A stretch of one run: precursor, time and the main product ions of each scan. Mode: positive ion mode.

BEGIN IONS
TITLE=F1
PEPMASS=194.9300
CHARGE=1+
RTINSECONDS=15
177.0719 32
159.0614 64
154.0117 42
149.0080 49
148.0271 80
136.0012 24
135.0439 75
130.0166 325
112.0061 25
107.0008 20
102.0219 43
89.0595 22
82.9449 101
82.0264 224
80.9479 999
58.0655 25
END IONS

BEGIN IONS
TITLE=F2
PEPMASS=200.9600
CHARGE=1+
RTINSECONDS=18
177.9457 43
177.0277 37
164.9205 689
164.0403 97
159.9356 44
156.0085 93
155.0130 96
154.0115 280
146.0298 357
137.9980 69
137.0020 68
136.0455 41
136.0010 196
128.0192 33
118.0347 57
114.0548 24
82.9450 999
80.9480 610
65.0194 22
64.0161 800
END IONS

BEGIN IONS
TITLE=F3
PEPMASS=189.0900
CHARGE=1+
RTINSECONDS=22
172.1337 193
166.9833 50
166.9436 36
166.0388 63
166.0004 54
164.9828 45
162.0077 39
148.0270 274
147.9903 76
147.0312 67
143.9969 339
136.9595 42
130.0175 58
128.0706 45
128.0191 49
127.1255 35
125.9861 138
124.8954 34
121.9737 36
121.9653 238
120.9810 193
120.9653 42
119.9570 39
106.8897 32
102.9702 226
92.9944 35
88.9525 279
84.9598 999
END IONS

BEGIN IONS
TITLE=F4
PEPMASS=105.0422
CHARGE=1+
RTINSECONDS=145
64.0161 999
59.0692 21
58.0656 486
END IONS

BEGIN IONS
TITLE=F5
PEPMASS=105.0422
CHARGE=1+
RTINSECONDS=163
65.0196 20
64.0161 999
58.0656 361
END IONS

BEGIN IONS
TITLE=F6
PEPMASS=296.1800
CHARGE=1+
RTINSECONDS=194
251.1282 116
250.9383 634
234.1206 48
233.1170 999
232.9282 945
231.9448 29
222.9443 55
214.9176 101
205.1221 464
204.9329 172
186.9230 49
184.8056 23
176.9383 101
158.9273 29
149.0597 262
147.9017 26
116.0344 22
89.0595 23
87.0441 36
84.9598 132
74.0968 24
END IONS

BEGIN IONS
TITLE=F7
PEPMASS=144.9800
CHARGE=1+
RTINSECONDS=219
144.9820 81
122.0188 33
121.9661 999
120.9821 25
103.9555 99
100.1121 48
90.0196 119
85.0397 130
84.9598 37
81.0144 130
80.0159 27
62.9294 153
59.0608 43
END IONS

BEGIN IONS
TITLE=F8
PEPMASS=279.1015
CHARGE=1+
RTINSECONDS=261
251.0701 851
223.0757 999
219.0573 388
195.0800 543
167.0852 481
149.0234 606
107.0402 90
90.9765 104
80.9479 594
79.1087 86
57.0703 141
56.9979 77
END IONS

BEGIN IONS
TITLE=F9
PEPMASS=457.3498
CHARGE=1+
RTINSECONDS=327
457.3499 999
127.9532 14
89.0600 16
82.9450 30
82.9253 12
80.9479 112
71.9422 11
END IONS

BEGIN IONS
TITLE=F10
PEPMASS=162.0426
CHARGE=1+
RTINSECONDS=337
162.0427 826
139.0267 654
135.0910 20
122.0709 36
121.0161 596
98.0002 21
80.9480 999
58.0656 30
END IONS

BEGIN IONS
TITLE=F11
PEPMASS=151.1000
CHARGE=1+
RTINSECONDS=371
138.9801 137
133.9746 147
124.0867 21
120.0257 43
115.9640 233
111.0202 710
110.0712 74
109.0761 31
106.0148 40
99.0203 119
97.0095 740
89.0598 79
88.0043 999
78.9990 100
END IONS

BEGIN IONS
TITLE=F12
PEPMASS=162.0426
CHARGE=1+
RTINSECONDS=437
162.0427 910
145.0764 28
140.0824 82
139.0267 569
123.0795 35
122.0837 51
122.0713 140
121.0761 94
121.0162 533
95.0601 21
90.9766 103
84.0482 22
80.9480 999
END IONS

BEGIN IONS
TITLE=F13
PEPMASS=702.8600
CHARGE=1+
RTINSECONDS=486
673.2030 39
362.9274 197
226.9517 999
219.1292 37
158.9642 619
127.8701 34
90.9767 459
54.0009 27
END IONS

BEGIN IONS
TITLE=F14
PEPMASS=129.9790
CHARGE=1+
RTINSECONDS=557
113.9637 313
97.0076 25
96.0092 143
88.9526 59
87.0041 999
86.0064 44
85.0397 26
84.0809 71
77.9989 66
END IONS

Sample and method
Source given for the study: environmental samples
MS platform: Q Exactive
Preparation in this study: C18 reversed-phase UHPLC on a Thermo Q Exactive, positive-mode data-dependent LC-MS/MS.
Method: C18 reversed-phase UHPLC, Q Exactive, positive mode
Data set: EMP 500 Metabolomics
